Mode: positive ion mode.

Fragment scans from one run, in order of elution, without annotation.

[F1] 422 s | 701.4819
# above 25% of base peak
701.480
# below 25%
184.074 / 306.281 / 561.485 / 659.289 / 699.394

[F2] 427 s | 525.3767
# above 25% of base peak
525.376
# below 25%
522.596 / 523.366 / 523.599

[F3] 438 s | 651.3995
# above 25% of base peak
615.422 / 616.428 / 651.399
# below 25%
142.937 / 164.921 / 203.053 / 215.928 / 217.933 / 264.845 / 617.446

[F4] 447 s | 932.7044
# above 25% of base peak
236.237 / 250.252 / 590.587 / 591.588
# below 25%
237.241 / 254.248 / 572.576 / 592.593 / 914.685 / 915.696

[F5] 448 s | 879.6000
# above 25% of base peak
879.600
# below 25%
164.918 / 217.106 / 312.296 / 617.343 / 679.528 / 701.504 / 877.589

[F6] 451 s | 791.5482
# above 25% of base peak
791.548
# below 25%
148.003 / 164.920 / 184.076 / 311.294 / 357.281

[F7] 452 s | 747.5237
# above 25% of base peak
747.522
# below 25%
89.061 / 164.922 / 232.126 / 701.508 / 702.511 / 745.521

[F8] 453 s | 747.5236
# above 25% of base peak
747.521
# below 25%
147.118 / 299.256 / 321.254 / 358.284 / 701.510 / 702.505

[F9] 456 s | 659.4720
# above 25% of base peak
659.470
# below 25%
311.257 / 357.280 / 383.141 / 439.203 / 495.265 / 496.270 / 551.329 / 552.337 / 607.391

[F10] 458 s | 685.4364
# above 25% of base peak
685.435
# below 25%
357.277

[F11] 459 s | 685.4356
# above 25% of base peak
685.436

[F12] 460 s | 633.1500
# above 25% of base peak
633.150
# below 25%
223.064 / 225.061 / 267.000 / 281.053 / 301.058 / 355.070 / 356.071 / 357.066 / 358.071

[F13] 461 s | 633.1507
# above 25% of base peak
633.149
# below 25%
73.050 / 207.039 / 266.997 / 348.257 / 355.067 / 356.073 / 357.066 / 598.396

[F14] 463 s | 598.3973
# above 25% of base peak
598.397
# below 25%
142.937 / 285.815 / 310.324 / 595.376 / 595.430

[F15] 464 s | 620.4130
# above 25% of base peak
477.991 / 540.005 / 558.017
# below 25%
331.954 / 393.971 / 413.977 / 415.973 / 455.987 / 475.994 / 541.007

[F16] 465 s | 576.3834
# above 25% of base peak
576.385
# below 25%
109.101 / 267.129 / 573.439

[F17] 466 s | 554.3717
# above 25% of base peak
551.633 / 554.371
# below 25%
109.101 / 142.939 / 550.627 / 551.390 / 552.388 / 552.421 / 552.633

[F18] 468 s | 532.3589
# above 25% of base peak
532.357
# below 25%
133.086 / 177.113 / 184.886 / 282.277 / 529.415

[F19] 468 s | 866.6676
# above 25% of base peak
866.668
# below 25%
201.072 / 685.439

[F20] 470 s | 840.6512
# above 25% of base peak
282.281 / 664.624 / 665.625 / 682.635 / 840.653
# below 25%
264.269 / 283.282 / 300.287 / 646.614 / 683.636

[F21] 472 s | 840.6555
# above 25% of base peak
282.279 / 664.625 / 665.624 / 682.636 / 840.652
# below 25%
264.271 / 283.283 / 300.291 / 646.618 / 683.637

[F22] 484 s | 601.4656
# above 25% of base peak
601.467
# below 25%
598.454 / 599.453 / 599.510

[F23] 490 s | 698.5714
# above 25% of base peak
184.075 / 323.276 / 341.285 / 416.316 / 417.317
# below 25%
164.008 / 306.281 / 324.276 / 342.285 / 537.481

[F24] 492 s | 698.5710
# above 25% of base peak
184.074 / 323.274 / 341.285 / 355.071 / 416.316 / 417.319
# below 25%
164.008 / 306.281 / 342.285 / 537.485

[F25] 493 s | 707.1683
# above 25% of base peak
184.074 / 707.169
# below 25%
223.064 / 281.053 / 299.061 / 343.020 / 355.072 / 356.069 / 357.069 / 361.027

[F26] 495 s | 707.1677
# above 25% of base peak
184.073 / 707.169
# below 25%
125.001 / 185.077 / 186.076 / 355.070 / 356.074 / 357.070 / 534.520 / 705.525

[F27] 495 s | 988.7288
# above 25% of base peak
264.269 / 628.600 / 629.604 / 646.613 / 647.619
# below 25%
252.271 / 616.604 / 648.619 / 970.719 / 985.700

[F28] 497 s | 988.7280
# above 25% of base peak
264.270 / 628.602 / 629.604 / 646.611 / 647.617
# below 25%
252.272 / 265.274 / 630.609 / 984.695 / 985.703

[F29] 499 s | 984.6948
# above 25% of base peak
264.269 / 628.601 / 646.612 / 647.617 / 984.692
# below 25%
252.269 / 616.610 / 629.602 / 970.716 / 971.736

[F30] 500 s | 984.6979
# above 25% of base peak
264.269 / 628.604 / 646.615 / 984.698
# below 25%
252.273 / 282.275 / 616.604 / 629.609 / 647.615 / 970.713
